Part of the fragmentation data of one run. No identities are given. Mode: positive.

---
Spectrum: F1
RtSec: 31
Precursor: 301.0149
peaks:
  81.0740: 9
  121.0245: 12
  146.0635: 10
  167.0280: 9
  168.0605: 17
  184.0755: 15
  185.0780: 25
  186.0894: 58
  187.0917: 27
  195.0553: 9
  204.0313: 9
  213.1031: 10
  216.1104: 12
  221.0604: 100
  222.0638: 47
  223.0566: 51
  246.0312: 10
  254.9514: 11

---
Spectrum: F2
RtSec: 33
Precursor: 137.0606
peaks:
  81.0684: 8
  109.0272: 5
  119.0404: 7
  137.0589: 100

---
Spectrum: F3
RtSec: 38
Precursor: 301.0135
peaks:
  108.0678: 6
  120.0599: 5
  123.0458: 4
  135.0555: 5
  137.0563: 5
  177.0081: 5
  178.0157: 5
  185.0819: 20
  186.0881: 62
  204.0352: 5
  219.0471: 8
  221.0042: 5
  221.0594: 100
  222.0602: 20
  223.0526: 15
  227.1048: 5
  258.1169: 10
  301.0135: 17

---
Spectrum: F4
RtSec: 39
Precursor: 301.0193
peaks:
  108.0686: 4
  124.0406: 4
  127.1102: 4
  164.1061: 4
  175.0208: 4
  185.0833: 7
  185.9487: 4
  186.0914: 34
  192.0670: 4
  194.0757: 4
  206.0447: 6
  207.0605: 5
  216.0541: 4
  221.0585: 100
  222.0616: 16
  223.0541: 32
  251.0833: 4
  258.1141: 9

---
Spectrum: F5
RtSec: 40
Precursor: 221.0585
peaks:
  84.0445: 5
  84.0846: 10
  108.0704: 7
  112.0366: 9
  144.1051: 9
  151.0280: 7
  159.0777: 10
  162.1069: 9
  184.1311: 14
  185.0862: 18
  186.0842: 27
  189.0476: 11
  205.1462: 6
  208.0046: 8
  210.0710: 10
  211.9473: 6
  218.0434: 10
  221.0567: 100

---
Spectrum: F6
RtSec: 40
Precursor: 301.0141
peaks:
  102.0970: 4
  124.0452: 4
  138.1013: 4
  170.0701: 5
  182.0825: 3
  185.0835: 23
  186.0894: 41
  204.0319: 13
  204.0700: 3
  214.0519: 4
  219.0388: 5
  221.0585: 100
  222.0681: 20
  223.0548: 21
  247.1326: 3
  258.1189: 4
  286.1308: 3
  299.1446: 5

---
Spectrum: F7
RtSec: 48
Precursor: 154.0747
peaks:
  95.0501: 8
  105.0415: 10
  107.0505: 7
  109.0582: 6
  114.0427: 9
  118.0485: 7
  123.0447: 6
  123.0816: 10
  127.0742: 8
  136.1046: 15
  137.0204: 8
  137.1019: 13
  140.0420: 6
  141.0665: 10
  147.0344: 6
  150.0209: 7
  152.0612: 6
  154.0741: 100

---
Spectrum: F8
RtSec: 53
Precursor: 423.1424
peaks:
  123.0439: 29
  124.0444: 11
  137.0235: 5
  139.0378: 59
  140.0425: 7
  147.0504: 6
  165.0564: 11
  183.0963: 9
  207.0642: 16
  209.0720: 7
  234.0743: 5
  237.0851: 6
  267.0951: 8
  291.0856: 100
  292.0898: 29
  327.1364: 6
  334.9896: 7
  409.0856: 6

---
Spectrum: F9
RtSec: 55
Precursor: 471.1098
peaks:
  134.0527: 7
  160.0622: 5
  177.0680: 5
  181.0801: 6
  203.0750: 6
  215.1050: 5
  245.0639: 5
  257.1309: 6
  267.1110: 6
  269.1340: 5
  310.1099: 5
  318.2601: 5
  370.6859: 5
  405.0957: 5
  447.0645: 7
  468.1540: 12
  468.2113: 9
  471.1096: 100

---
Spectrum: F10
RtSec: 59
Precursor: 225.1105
peaks:
  84.0813: 12
  114.0865: 8
  123.0818: 9
  136.0746: 8
  143.0661: 12
  156.0352: 9
  161.9731: 8
  163.9379: 9
  173.0452: 11
  177.0213: 7
  178.0876: 8
  181.1475: 7
  182.0463: 7
  183.0659: 8
  190.9609: 16
  207.1469: 8
  209.1673: 8
  225.1109: 100

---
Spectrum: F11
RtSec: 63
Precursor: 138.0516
peaks:
  83.0481: 7
  88.0247: 9
  93.0342: 15
  94.0369: 6
  97.9894: 6
  99.0807: 9
  105.0267: 6
  109.0646: 9
  111.0427: 21
  111.0627: 6
  112.0401: 8
  120.0412: 9
  123.0896: 7
  124.0561: 11
  127.0622: 6
  134.9453: 6
  138.0546: 100

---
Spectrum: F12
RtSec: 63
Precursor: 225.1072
peaks:
  84.9631: 9
  109.0663: 8
  123.0788: 9
  148.0446: 7
  169.8896: 7
  174.9822: 10
  180.0590: 9
  206.0110: 8
  207.0248: 5
  208.0926: 11
  209.0743: 7
  209.1189: 7
  220.8911: 6
  223.1322: 7
  225.1104: 100

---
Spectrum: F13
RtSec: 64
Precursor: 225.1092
peaks:
  85.0301: 9
  111.0820: 5
  138.0501: 7
  139.1213: 7
  154.0548: 5
  155.0670: 9
  165.0499: 12
  166.0501: 6
  167.1138: 9
  182.0810: 6
  191.1427: 7
  192.0593: 9
  193.0503: 5
  213.2061: 6
  214.0629: 8
  215.0530: 10
  223.0693: 9
  225.1078: 100

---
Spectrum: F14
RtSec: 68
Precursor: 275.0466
peaks:
  108.0548: 37
  111.0432: 48
  136.0739: 43
  165.0117: 52
  166.0635: 51
  179.0708: 49
  182.0863: 45
  184.0777: 37
  185.1017: 46
  194.0795: 62
  195.0131: 34
  209.0722: 57
  218.1441: 37
  219.0293: 35
  226.0746: 100
  239.1736: 35
  259.1359: 40
  263.1394: 37

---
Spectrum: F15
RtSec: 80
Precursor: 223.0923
peaks:
  89.0610: 2
  127.0008: 2
  134.0350: 2
  137.1117: 4
  139.1082: 2
  150.0535: 2
  165.0551: 2
  177.0528: 2
  178.0858: 4
  179.1311: 2
  189.0825: 2
  192.0391: 3
  195.0615: 2
  205.0868: 2
  207.0917: 2
  207.1472: 2
  219.0403: 3
  223.0948: 100

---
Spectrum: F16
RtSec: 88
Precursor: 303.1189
peaks:
  121.0759: 5
  122.0476: 4
  130.1579: 4
  137.0586: 100
  138.0627: 9
  139.0365: 7
  147.0451: 12
  152.0634: 4
  152.9741: 4
  153.0620: 5
  181.0599: 10
  182.0695: 4
  241.0852: 16
  245.0684: 8
  254.0831: 8
  269.1144: 5
  272.1046: 6
  279.0824: 5

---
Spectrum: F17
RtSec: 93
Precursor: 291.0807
peaks:
  119.0482: 5
  123.0429: 45
  124.0485: 9
  139.0389: 100
  140.0401: 23
  147.0420: 15
  151.0743: 5
  161.0602: 6
  165.0537: 19
  169.0493: 6
  179.0715: 11
  189.0499: 7
  205.0916: 7
  207.0664: 11
  249.0411: 7
  255.0648: 5
  273.0753: 5
  274.0822: 5

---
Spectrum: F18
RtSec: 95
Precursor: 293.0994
peaks:
  111.0416: 7
  123.0436: 69
  124.0482: 10
  139.0395: 100
  140.0420: 33
  161.0611: 24
  163.0397: 15
  165.0552: 28
  166.0584: 16
  179.0695: 26
  207.0653: 20
  210.1415: 8
  232.0531: 10
  232.0766: 7
  274.0747: 10
  275.1107: 7
  291.0928: 21
  293.1028: 34

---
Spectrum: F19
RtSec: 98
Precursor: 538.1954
peaks:
  151.0378: 28
  165.0611: 14
  181.0477: 19
  185.0764: 13
  191.0708: 21
  197.0081: 14
  219.0108: 12
  229.0816: 12
  290.0783: 12
  303.0885: 100
  345.1482: 12
  369.1101: 22
  370.1048: 14
  394.1461: 12
  400.4402: 12
  409.0856: 15
  435.1317: 25
  538.1895: 19

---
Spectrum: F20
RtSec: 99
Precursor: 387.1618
peaks:
  116.0700: 7
  127.0408: 6
  131.0050: 7
  165.9967: 11
  189.1245: 8
  225.1092: 6
  243.0560: 9
  254.0905: 6
  268.1312: 7
  291.0834: 7
  299.0968: 9
  344.0087: 8
  369.1844: 8
  373.0934: 8
  385.0474: 8
  385.0924: 10
  385.2915: 6
  387.1630: 100

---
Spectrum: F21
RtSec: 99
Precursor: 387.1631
peaks:
  137.0551: 6
  159.1121: 5
  188.1335: 4
  214.0110: 4
  225.1534: 4
  233.0477: 4
  241.0814: 5
  282.0115: 5
  300.2005: 4
  305.0501: 4
  324.1202: 4
  336.9969: 4
  351.1134: 4
  385.0262: 6
  385.0768: 5
  385.1093: 4
  385.2867: 4
  387.1612: 100

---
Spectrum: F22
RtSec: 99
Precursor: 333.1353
peaks:
  130.1610: 6
  137.0582: 100
  138.0631: 8
  145.0502: 7
  161.0591: 6
  163.0727: 8
  167.0674: 59
  169.0651: 6
  170.0612: 10
  173.1178: 6
  189.0154: 9
  194.0104: 6
  243.0274: 10
  272.0953: 9
  279.1200: 10
  291.0865: 8
  315.0752: 7
  317.1101: 7

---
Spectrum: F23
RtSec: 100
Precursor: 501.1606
peaks:
  116.0618: 8
  137.0558: 24
  138.0856: 6
  172.0194: 9
  181.0808: 8
  186.0694: 10
  199.0716: 8
  236.0607: 7
  261.1102: 7
  278.0778: 6
  290.0577: 10
  311.0414: 7
  320.1141: 13
  331.1978: 8
  373.0952: 7
  476.5630: 7
  499.1324: 7
  501.1619: 100

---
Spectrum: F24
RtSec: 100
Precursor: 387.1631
peaks:
  142.0718: 3
  169.0511: 3
  179.0728: 5
  181.0500: 3
  188.9852: 3
  199.0880: 3
  209.1004: 4
  219.0568: 3
  225.0966: 3
  236.9869: 5
  241.1395: 4
  261.0990: 4
  268.1190: 4
  323.1879: 3
  327.0854: 3
  337.1329: 3
  385.1318: 5
  387.1614: 100

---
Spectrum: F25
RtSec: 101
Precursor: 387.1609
peaks:
  86.0919: 4
  87.0461: 3
  97.0822: 4
  125.0610: 4
  135.0322: 5
  141.0525: 3
  165.0458: 3
  167.0654: 5
  185.0807: 3
  225.1135: 5
  243.0363: 3
  247.0568: 3
  251.0681: 4
  268.0653: 4
  307.1189: 5
  308.1338: 3
  318.0372: 3
  387.1611: 100

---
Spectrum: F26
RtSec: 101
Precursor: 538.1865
peaks:
  133.0981: 8
  151.0382: 12
  185.0854: 14
  195.0498: 6
  266.1100: 7
  280.0914: 7
  293.1080: 8
  301.1256: 7
  303.0859: 100
  318.0356: 8
  352.1444: 7
  365.0789: 7
  375.1415: 7
  380.9878: 7
  435.1291: 15
  436.1459: 9
  535.1724: 15
  538.1923: 10

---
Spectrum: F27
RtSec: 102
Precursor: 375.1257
peaks:
  86.0984: 9
  121.0460: 8
  139.9990: 7
  144.0784: 9
  145.0604: 12
  181.0798: 8
  187.0126: 11
  197.0856: 12
  222.1055: 8
  251.0730: 9
  293.0894: 9
  315.0786: 7
  324.1022: 10
  339.1109: 9
  343.1015: 7
  373.1268: 24
  373.1818: 9
  375.1281: 100

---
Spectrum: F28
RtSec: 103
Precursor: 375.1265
peaks:
  91.0429: 5
  123.0720: 4
  133.0826: 4
  170.0204: 3
  171.0619: 4
  202.0675: 5
  219.0194: 5
  224.0373: 5
  226.1123: 4
  261.0622: 4
  271.0848: 4
  323.1339: 3
  338.0990: 3
  357.2298: 8
  363.6645: 3
  373.1303: 30
  373.1885: 10
  375.1281: 100

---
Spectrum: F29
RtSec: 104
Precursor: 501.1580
peaks:
  86.0981: 6
  181.0904: 6
  193.1198: 6
  203.0403: 7
  250.0054: 6
  250.0547: 7
  273.1067: 7
  293.0938: 6
  303.1314: 7
  305.1361: 7
  323.1560: 6
  328.1011: 16
  369.0994: 9
  371.0806: 7
  399.1111: 7
  486.1284: 9
  499.1683: 11
  501.1593: 100

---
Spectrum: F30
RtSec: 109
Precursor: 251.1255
peaks:
  125.0962: 6
  135.1192: 6
  136.0670: 7
  145.0602: 6
  155.0698: 13
  169.0482: 7
  175.0047: 4
  181.0491: 5
  192.0723: 6
  197.0531: 6
  220.1030: 6
  234.0732: 8
  235.0982: 12
  251.1272: 100

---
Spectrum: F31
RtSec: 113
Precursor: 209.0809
peaks:
  79.0515: 20
  87.0430: 25
  93.0315: 20
  107.0478: 29
  107.0828: 24
  126.0861: 19
  133.0263: 42
  136.0506: 23
  154.9985: 26
  166.0628: 18
  167.0718: 48
  177.0426: 23
  178.0470: 39
  179.0333: 18
  181.0831: 57
  191.1024: 43
  194.0588: 100
  198.0598: 22

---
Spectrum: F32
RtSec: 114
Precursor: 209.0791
peaks:
  95.0484: 10
  135.0823: 7
  139.0804: 9
  150.0946: 5
  151.0336: 5
  160.0543: 5
  163.0421: 11
  166.0618: 8
  173.0941: 7
  177.0559: 6
  178.0602: 28
  179.0286: 8
  179.0508: 8
  181.0839: 5
  193.1236: 5
  194.0559: 25
  195.0771: 8
  209.0797: 100

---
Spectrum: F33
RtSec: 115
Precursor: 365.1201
peaks:
  81.0690: 4
  97.0304: 5
  125.0605: 5
  137.0624: 4
  150.0306: 5
  167.0725: 19
  171.1005: 5
  184.0553: 5
  185.1460: 7
  187.1328: 12
  195.1005: 5
  202.0566: 5
  209.0319: 5
  301.0109: 5
  311.1198: 6
  321.1491: 5
  349.1851: 6
  365.1206: 100

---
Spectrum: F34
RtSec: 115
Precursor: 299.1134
peaks:
  169.0528: 16
  177.0092: 21
  185.0814: 15
  186.0806: 15
  194.0648: 13
  197.0794: 14
  209.0791: 14
  211.0526: 23
  220.0866: 11
  223.0595: 16
  223.0984: 14
  232.0724: 16
  251.0948: 13
  259.0688: 36
  268.0704: 100
  277.0725: 44
  281.1170: 14
  295.0462: 13

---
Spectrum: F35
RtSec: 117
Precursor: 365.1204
peaks:
  122.0314: 4
  145.0760: 4
  153.0555: 4
  153.0951: 3
  167.0701: 34
  168.0759: 13
  171.1031: 4
  177.0072: 3
  177.0897: 3
  177.1056: 3
  211.0540: 6
  257.0233: 3
  258.0912: 5
  277.1003: 4
  303.0894: 3
  314.1120: 3
  319.1056: 4
  365.1220: 100

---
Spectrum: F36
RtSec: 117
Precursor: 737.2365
peaks:
  185.0807: 23
  197.0776: 8
  201.0071: 6
  283.0481: 7
  313.0664: 9
  329.0594: 7
  365.1259: 26
  397.1510: 13
  403.0853: 11
  453.1292: 7
  498.0307: 7
  498.1480: 100
  498.6531: 45
  499.1501: 25
  499.6606: 9
  501.1568: 21
  517.1384: 8
  518.1297: 11

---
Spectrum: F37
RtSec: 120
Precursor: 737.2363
peaks:
  133.0516: 4
  185.0814: 18
  259.0600: 4
  268.0676: 8
  313.0707: 4
  351.0946: 7
  365.1213: 16
  403.0931: 5
  441.1704: 8
  496.1591: 5
  498.1495: 100
  498.6509: 54
  499.1525: 19
  500.1440: 12
  501.1604: 6
  502.1550: 4
  517.1191: 12
  535.1339: 5

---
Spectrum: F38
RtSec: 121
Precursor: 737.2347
peaks:
  115.0403: 6
  177.0064: 5
  185.0785: 18
  201.0110: 5
  259.0747: 5
  268.0677: 7
  313.0608: 5
  351.1032: 4
  365.1231: 8
  403.0880: 4
  432.1286: 4
  441.1804: 7
  496.1540: 9
  498.1527: 100
  499.1530: 27
  501.1612: 6
  502.1499: 5
  517.1252: 13

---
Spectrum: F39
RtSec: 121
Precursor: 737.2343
peaks:
  115.0405: 8
  133.0527: 8
  185.0811: 18
  257.0705: 10
  268.0730: 11
  315.0908: 7
  351.0793: 5
  385.0834: 6
  441.1732: 12
  496.1562: 15
  496.6626: 6
  497.1595: 7
  498.1516: 100
  499.1539: 9
  499.6584: 10
  501.1571: 13
  517.1206: 9
  535.1440: 9

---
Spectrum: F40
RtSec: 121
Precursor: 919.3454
peaks:
  165.0985: 2
  185.0781: 3
  209.0870: 2
  257.1404: 2
  258.1416: 3
  279.1215: 2
  317.1255: 2
  438.6704: 2
  441.1728: 100
  442.1774: 12
  443.1785: 4
  468.1615: 2
  497.1609: 3
  498.1601: 2
  501.1575: 16
  502.1584: 3
  502.1898: 2
  737.2235: 2

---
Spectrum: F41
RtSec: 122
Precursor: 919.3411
peaks:
  165.0881: 2
  185.0787: 4
  257.1435: 2
  370.0854: 1
  389.2713: 1
  438.1897: 2
  441.1726: 100
  442.1773: 18
  443.1809: 5
  468.1532: 1
  497.1678: 2
  498.1687: 2
  498.6568: 2
  501.1579: 15
  502.1660: 3
  503.1649: 1
  677.4245: 2
  707.2365: 3

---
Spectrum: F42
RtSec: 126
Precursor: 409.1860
peaks:
  134.1022: 38
  136.0622: 59
  177.0521: 37
  188.0761: 38
  209.0799: 49
  219.0192: 62
  222.0791: 53
  225.1110: 71
  235.0983: 39
  241.0769: 38
  245.1857: 46
  266.1104: 37
  276.1116: 49
  278.1735: 100
  303.1323: 42
  304.0981: 71
  318.9953: 49
  373.0704: 37

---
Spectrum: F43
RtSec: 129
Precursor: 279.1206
peaks:
  87.0557: 3
  109.0975: 2
  121.0276: 3
  127.0387: 4
  140.1167: 3
  167.0348: 3
  177.0631: 3
  187.0782: 2
  192.0576: 4
  194.9980: 3
  204.0702: 4
  225.1054: 3
  225.1426: 4
  226.0535: 3
  256.1111: 3
  259.1495: 3
  260.0918: 4
  279.1200: 100

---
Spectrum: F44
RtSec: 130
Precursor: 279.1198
peaks:
  119.0857: 3
  123.0401: 4
  127.0332: 3
  131.0805: 3
  160.0698: 4
  192.0452: 4
  192.0837: 4
  208.1372: 4
  220.0538: 4
  223.0972: 3
  225.1487: 5
  229.0915: 3
  232.0370: 4
  236.1280: 3
  237.1028: 4
  243.1226: 3
  270.1230: 3
  279.1216: 100

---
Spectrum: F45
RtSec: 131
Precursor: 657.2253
peaks:
  83.0435: 2
  95.0823: 2
  149.1302: 2
  151.1493: 2
  156.0119: 38
  157.0151: 2
  207.1373: 13
  208.1391: 2
  225.1457: 4
  271.0319: 100
  272.0297: 10
  273.0281: 7
  279.1218: 2
  377.7115: 2
  397.2246: 2
  468.6801: 2
  621.1025: 2
  655.2309: 2

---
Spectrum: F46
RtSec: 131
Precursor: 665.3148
peaks:
  81.0347: 5
  95.0516: 6
  122.0629: 5
  171.0329: 5
  177.0975: 8
  237.1489: 6
  268.0963: 6
  271.0426: 10
  279.1177: 61
  281.1342: 10
  283.1495: 13
  299.1864: 5
  409.1821: 100
  410.1901: 23
  411.1920: 10
  487.1706: 5
  500.8115: 5
  622.0330: 8

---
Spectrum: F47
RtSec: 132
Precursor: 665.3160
peaks:
  137.0825: 6
  187.0789: 8
  197.1112: 7
  226.1461: 7
  238.1434: 7
  265.0902: 7
  279.1183: 50
  280.1171: 11
  281.1404: 8
  283.1472: 24
  283.1792: 8
  300.2075: 7
  322.1627: 7
  365.7222: 7
  409.1816: 100
  410.1866: 32
  411.2032: 11
  514.3196: 7

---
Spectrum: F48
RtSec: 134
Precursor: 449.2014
peaks:
  135.0784: 8
  137.0576: 5
  145.0519: 5
  151.0773: 4
  163.0751: 24
  167.0706: 69
  168.0722: 9
  179.0655: 7
  181.0788: 5
  193.0907: 9
  195.1019: 44
  211.0914: 10
  213.1113: 83
  214.1138: 10
  217.0846: 5
  267.1577: 6
  287.1503: 100
  288.1465: 15

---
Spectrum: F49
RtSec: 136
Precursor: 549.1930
peaks:
  136.1179: 4
  168.0770: 4
  184.1161: 4
  189.0660: 5
  227.0579: 4
  251.1341: 4
  281.1340: 4
  295.1199: 5
  297.1172: 5
  307.1142: 5
  350.1718: 4
  351.1409: 11
  385.0944: 5
  385.1317: 8
  387.1384: 5
  437.1649: 4
  465.6523: 6
  549.1954: 100

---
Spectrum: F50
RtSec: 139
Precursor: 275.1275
peaks:
  131.0482: 23
  141.0725: 15
  144.0574: 23
  145.0627: 25
  157.0640: 17
  169.0661: 18
  173.0577: 25
  185.0966: 82
  186.0999: 15
  187.0756: 36
  211.1064: 17
  213.0896: 18
  215.0704: 53
  215.1097: 24
  233.0819: 100
  239.1045: 16
  257.1135: 20
  275.1272: 46

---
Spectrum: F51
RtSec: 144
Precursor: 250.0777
peaks:
  87.0469: 29
  107.0469: 19
  115.0396: 18
  126.9703: 10
  149.0205: 9
  156.9865: 10
  160.1206: 10
  177.0075: 26
  193.0612: 57
  194.0439: 10
  195.1381: 11
  201.0093: 13
  202.0702: 12
  203.0699: 12
  205.0585: 21
  231.1253: 12
  239.0591: 16
  250.0794: 100

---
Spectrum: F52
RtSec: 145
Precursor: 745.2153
peaks:
  156.0108: 37
  157.0147: 6
  158.0091: 3
  163.0751: 2
  193.0617: 5
  219.0427: 3
  239.1061: 2
  249.1113: 3
  285.0201: 100
  286.0244: 19
  287.0184: 35
  288.0142: 4
  346.1607: 2
  480.1718: 3
  483.1858: 4
  513.1729: 6
  513.6748: 7
  661.7209: 2

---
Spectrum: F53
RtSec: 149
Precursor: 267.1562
peaks:
  115.0415: 3
  120.0529: 2
  123.0787: 2
  159.9686: 2
  177.1176: 2
  181.1487: 2
  188.0895: 2
  192.0475: 2
  231.1280: 5
  246.0866: 3
  248.9055: 2
  249.1072: 5
  249.1530: 11
  251.0775: 3
  265.0912: 3
  265.1154: 3
  265.1448: 4
  267.1560: 100

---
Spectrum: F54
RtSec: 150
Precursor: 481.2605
peaks:
  99.0828: 5
  137.0601: 8
  167.0723: 5
  170.0567: 5
  209.1192: 5
  229.1607: 5
  251.1172: 5
  267.1555: 9
  283.1511: 6
  310.0965: 5
  315.1232: 19
  316.1708: 6
  320.1064: 5
  340.1085: 4
  357.1227: 6
  464.2184: 5
  479.1627: 5
  481.2643: 100

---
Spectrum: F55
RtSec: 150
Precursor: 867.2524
peaks:
  108.0500: 2
  130.0177: 4
  132.0655: 2
  147.0424: 3
  156.0098: 50
  157.0149: 3
  221.0380: 2
  249.1121: 14
  251.1163: 2
  267.1191: 7
  285.0202: 100
  286.0235: 15
  287.0153: 34
  288.0175: 2
  483.1952: 2
  563.2090: 2
  605.2186: 3
  621.1812: 2

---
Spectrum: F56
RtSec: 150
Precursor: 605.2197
peaks:
  226.0867: 2
  249.1106: 4
  279.0412: 2
  307.1472: 2
  311.1398: 2
  313.1492: 3
  315.1656: 4
  333.0571: 3
  341.0656: 3
  351.1352: 3
  379.1464: 2
  387.0907: 3
  422.1438: 2
  478.6602: 2
  495.1501: 2
  590.2255: 3
  602.1962: 5
  605.2217: 100

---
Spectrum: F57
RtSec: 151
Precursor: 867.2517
peaks:
  108.0423: 2
  156.0111: 28
  157.0127: 2
  158.0071: 2
  249.1116: 8
  250.1022: 2
  251.1263: 2
  267.1233: 8
  285.0205: 100
  286.0250: 16
  287.0161: 38
  287.0557: 3
  288.0167: 5
  532.1730: 3
  563.2098: 3
  581.2098: 2
  603.1996: 2
  605.2230: 4

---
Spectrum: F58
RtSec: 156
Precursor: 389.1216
peaks:
  137.0566: 10
  151.0405: 24
  151.0724: 17
  156.0119: 8
  163.0391: 13
  167.0695: 14
  189.0933: 13
  191.1382: 9
  192.0359: 52
  223.1335: 10
  235.0271: 8
  265.0696: 11
  301.1082: 11
  306.1070: 8
  355.1302: 12
  359.0412: 8
  387.1919: 18
  389.1207: 100

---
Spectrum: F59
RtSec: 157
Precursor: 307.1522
peaks:
  98.0570: 7
  117.0909: 7
  155.0368: 8
  159.1185: 7
  187.1027: 7
  188.9821: 8
  189.0612: 7
  194.9958: 8
  224.9825: 7
  231.0728: 12
  246.1141: 7
  255.1016: 7
  269.0175: 8
  290.1734: 7
  305.0621: 8
  305.1051: 8
  305.1391: 10
  307.1486: 100

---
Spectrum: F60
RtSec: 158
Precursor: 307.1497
peaks:
  127.0799: 12
  138.0539: 7
  163.0488: 11
  181.0523: 13
  181.1204: 9
  204.0979: 7
  205.0066: 9
  207.0832: 12
  209.0914: 7
  213.0146: 7
  225.9920: 8
  251.0620: 7
  286.0706: 8
  289.1576: 7
  292.0761: 10
  305.1031: 7
  305.1347: 11
  307.1500: 100

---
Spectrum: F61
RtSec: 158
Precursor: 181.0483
peaks:
  85.0302: 7
  93.0311: 6
  97.0564: 8
  101.0614: 7
  117.0573: 7
  121.0277: 5
  121.1016: 13
  131.9736: 7
  135.1127: 7
  150.0721: 12
  153.0553: 6
  159.0683: 7
  163.1119: 6
  165.0323: 6
  165.0707: 7
  169.0614: 7
  171.0477: 8
  181.0479: 100

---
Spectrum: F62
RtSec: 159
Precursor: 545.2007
peaks:
  159.1033: 5
  181.0509: 7
  182.0533: 4
  219.1016: 5
  242.1226: 4
  251.1218: 6
  265.1597: 4
  281.1260: 5
  302.1084: 5
  311.1503: 4
  321.1875: 4
  329.1707: 4
  331.0898: 4
  352.0956: 5
  421.1233: 4
  542.1960: 4
  543.2016: 7
  545.1995: 100

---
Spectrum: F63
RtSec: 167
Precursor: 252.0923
peaks:
  127.0829: 7
  128.9845: 6
  131.0469: 8
  133.0510: 6
  133.1023: 7
  140.9927: 7
  153.0588: 7
  155.0301: 8
  164.0462: 9
  169.0514: 7
  169.0830: 13
  176.0330: 8
  188.0511: 8
  193.0622: 7
  195.0822: 14
  206.1529: 7
  220.8664: 10
  252.0918: 100

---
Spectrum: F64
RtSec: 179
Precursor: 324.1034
peaks:
  87.0472: 6
  107.0474: 40
  108.0504: 15
  115.0396: 10
  195.0635: 9
  201.0071: 9
  207.0195: 11
  229.0571: 13
  237.0299: 7
  247.0648: 15
  258.0843: 18
  265.0735: 36
  266.0765: 13
  267.0880: 27
  289.0727: 10
  291.0307: 6
  307.0865: 12
  324.1034: 100

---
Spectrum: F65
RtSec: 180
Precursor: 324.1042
peaks:
  83.0504: 5
  98.9717: 5
  107.0497: 19
  115.0386: 5
  121.0625: 7
  133.0705: 8
  170.9939: 5
  181.0507: 5
  201.0066: 9
  229.0540: 11
  247.0618: 20
  258.0845: 18
  265.0746: 18
  267.0892: 19
  289.0827: 9
  307.0859: 12
  322.1631: 6
  324.1044: 100

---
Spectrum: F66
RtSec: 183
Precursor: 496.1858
peaks:
  107.0487: 43
  133.0637: 27
  149.0596: 7
  165.0920: 3
  195.0650: 4
  229.0553: 4
  247.0646: 11
  258.0829: 13
  265.0748: 13
  267.0891: 22
  289.0774: 11
  297.1477: 20
  307.0851: 8
  315.1603: 17
  353.1084: 4
  354.1078: 4
  415.1600: 6
  496.1856: 100

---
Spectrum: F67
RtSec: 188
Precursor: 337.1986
peaks:
  98.9743: 4
  121.0827: 4
  133.0620: 4
  161.0968: 4
  163.0735: 4
  182.1245: 3
  184.0863: 3
  186.0707: 4
  195.0668: 4
  236.1207: 5
  267.0822: 4
  297.1452: 3
  305.1573: 4
  319.1850: 6
  324.0933: 3
  335.1388: 7
  335.1863: 12
  337.1985: 100

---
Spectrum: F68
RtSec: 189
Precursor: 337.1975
peaks:
  123.1237: 4
  134.0655: 6
  167.0417: 5
  175.8646: 5
  183.0857: 4
  192.9833: 5
  199.1115: 4
  202.1208: 6
  215.0229: 5
  223.1011: 5
  252.1269: 5
  264.1495: 5
  277.3461: 5
  309.0714: 5
  319.1821: 8
  335.1242: 5
  335.1828: 33
  337.2008: 100

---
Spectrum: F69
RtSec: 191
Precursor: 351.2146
peaks:
  95.0478: 4
  120.9737: 3
  121.0373: 3
  123.0751: 3
  177.1319: 3
  205.0904: 5
  223.1323: 5
  251.1653: 3
  267.0332: 3
  283.0721: 6
  291.1254: 4
  293.1773: 4
  313.2142: 3
  328.0905: 3
  333.1942: 6
  341.1091: 5
  349.1787: 9
  351.2128: 100

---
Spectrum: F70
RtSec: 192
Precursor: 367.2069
peaks:
  137.0916: 8
  146.0630: 4
  150.0517: 4
  161.0604: 6
  167.0687: 17
  187.0745: 4
  207.0814: 6
  251.1258: 42
  252.1271: 7
  274.0699: 5
  279.0830: 4
  281.1133: 4
  293.1387: 6
  349.1979: 12
  351.2185: 4
  365.1935: 43
  365.2287: 16
  367.2092: 100

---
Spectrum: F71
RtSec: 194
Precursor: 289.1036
peaks:
  118.0444: 8
  126.0480: 10
  137.0976: 11
  147.0852: 10
  149.1001: 8
  151.0402: 9
  151.0806: 8
  164.0781: 9
  165.0773: 9
  167.0863: 9
  170.0805: 9
  171.0829: 12
  195.0734: 11
  219.0673: 13
  222.1235: 10
  254.1771: 9
  287.0868: 11
  289.1059: 100

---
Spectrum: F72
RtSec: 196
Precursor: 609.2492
peaks:
  116.0487: 12
  121.0308: 22
  133.0487: 11
  138.0619: 11
  145.0616: 12
  185.0951: 16
  211.1209: 10
  281.1529: 10
  287.0196: 10
  287.0800: 10
  289.0987: 11
  297.1452: 19
  315.1618: 100
  316.1686: 27
  327.1251: 9
  349.1599: 16
  349.1941: 15
  352.1723: 10

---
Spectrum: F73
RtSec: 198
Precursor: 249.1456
peaks:
  105.0364: 63
  107.0493: 60
  109.0654: 53
  110.0316: 53
  117.0031: 56
  121.1031: 40
  141.0908: 53
  151.1457: 53
  153.0619: 60
  155.1080: 51
  180.0786: 37
  191.0674: 49
  203.0624: 100
  207.0581: 58
  211.0717: 70
  228.0321: 51
  231.1031: 42
  241.0450: 42

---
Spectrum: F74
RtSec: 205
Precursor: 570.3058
peaks:
  151.0386: 12
  167.0675: 16
  181.0871: 10
  184.0754: 100
  194.0454: 13
  221.0449: 9
  235.0896: 11
  301.1137: 13
  327.1248: 12
  341.1328: 17
  351.1744: 10
  359.1451: 25
  360.1494: 10
  389.1655: 13
  397.1686: 14
  567.3154: 27
  567.3513: 17
  570.3066: 55
